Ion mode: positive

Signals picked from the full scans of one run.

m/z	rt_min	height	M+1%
275.892	18.05	4.9e1	-
117.935	18.05	3.2e1	-
103.957	18.05	1.0e1	-
185.988	18.05	1.0e1	-
455.796	18.05	6.1e0	-
305.881	18.06	1.2e1	-
148.980	18.06	9.1e0	-
276.316	18.06	6.7e0	-
253.897	18.06	6.2e0	-
532.799	18.06	6.1e0	-
470.814	18.07	7.1e0	-
293.858	18.08	1.1e1	-
158.000	18.09	2.5e1	-
285.891	18.09	1.6e1	-
509.720	18.10	2.6e1	-
218.866	18.10	1.7e1	-
185.918	18.10	1.4e1	-
193.929	18.10	1.3e1	-
242.887	18.11	1.4e1	-
129.952	18.11	1.2e1	-
125.965	18.11	9.1e0	-
133.931	18.11	8.1e0	-
277.861	18.13	1.1e1	-
111.521	18.13	6.1e0	-
131.968	18.14	2.2e1	-
254.858	18.14	8.1e0	-
256.886	18.15	3.4e1	-
217.864	18.15	1.9e1	-
103.961	18.15	8.1e0	-
100.012	18.15	8.1e0	-
270.885	18.16	1.0e1	-
136.464	18.16	1.0e1	-
242.899	18.16	7.1e0	-
100.511	18.16	1.7e1	-
108.962	18.16	1.1e1	-
597.652	18.16	1.1e1	-
263.868	18.17	4.4e1	-
275.895	18.17	2.9e1	-
435.714	18.17	9.1e0	-
148.473	18.17	8.1e0	-
115.967	18.18	4.7e1	-
365.779	18.18	8.1e0	-
453.778	18.19	2.6e1	-
409.788	18.19	1.3e1	-
195.911	18.19	9.1e0	-
319.794	18.19	9.1e0	-
130.010	18.19	9.1e0	-
110.524	18.20	9.1e0	-
100.506	18.21	1.7e1	-
114.966	18.22	4.9e1	-
101.970	18.22	6.1e0	-
193.927	18.23	1.1e1	-
129.950	18.23	6.9e0	-
213.886	18.23	6.1e0	-
244.874	18.24	2.7e1	-
149.951	18.24	1.6e1	-
217.864	18.25	1.3e1	-
171.989	18.26	1.5e1	-
259.884	18.27	2.7e1	-
304.897	18.27	1.7e1	-
185.987	18.27	1.3e1	-
131.931	18.27	1.3e1	-
153.948	18.27	7.1e0	-
303.883	18.29	2.5e1	-
108.964	18.29	1.5e1	-
163.936	18.29	8.1e0	-
259.889	18.30	2.5e1	-
157.998	18.30	1.5e1	-
480.715	18.31	1.0e1	-
235.873	18.32	1.5e1	-
201.002	18.32	1.0e1	-
363.788	18.33	4.1e1	-
117.935	18.33	2.8e1	-
193.926	18.33	1.4e1	-
139.020	18.33	6.1e0	-
154.987	18.33	4.5e1	-
453.760	18.33	1.5e1	-
102.012	18.33	9.1e0	-
287.886	18.34	5.2e1	-
111.968	18.36	3.6e1	-
140.999	18.37	7.8e0	-
124.961	18.37	6.1e0	-
135.946	18.38	1.4e1	-
241.888	18.38	1.9e1	-
137.961	18.38	1.0e1	-
217.859	18.39	1.3e1	-
185.991	18.39	6.4e0	-
108.962	18.39	6.1e0	-
195.908	18.40	9.1e0	-
235.872	18.41	1.7e1	-
276.898	18.42	1.8e1	-
128.950	18.44	5.5e1	-
158.001	18.44	1.4e1	-
126.963	18.44	1.1e1	-
145.930	18.44	3.2e1	-
140.998	18.48	9.6e0	-
270.886	18.48	9.1e0	-
171.155	18.48	6.1e0	-
159.967	18.49	3.6e1	-
139.962	18.49	3.9e1	-
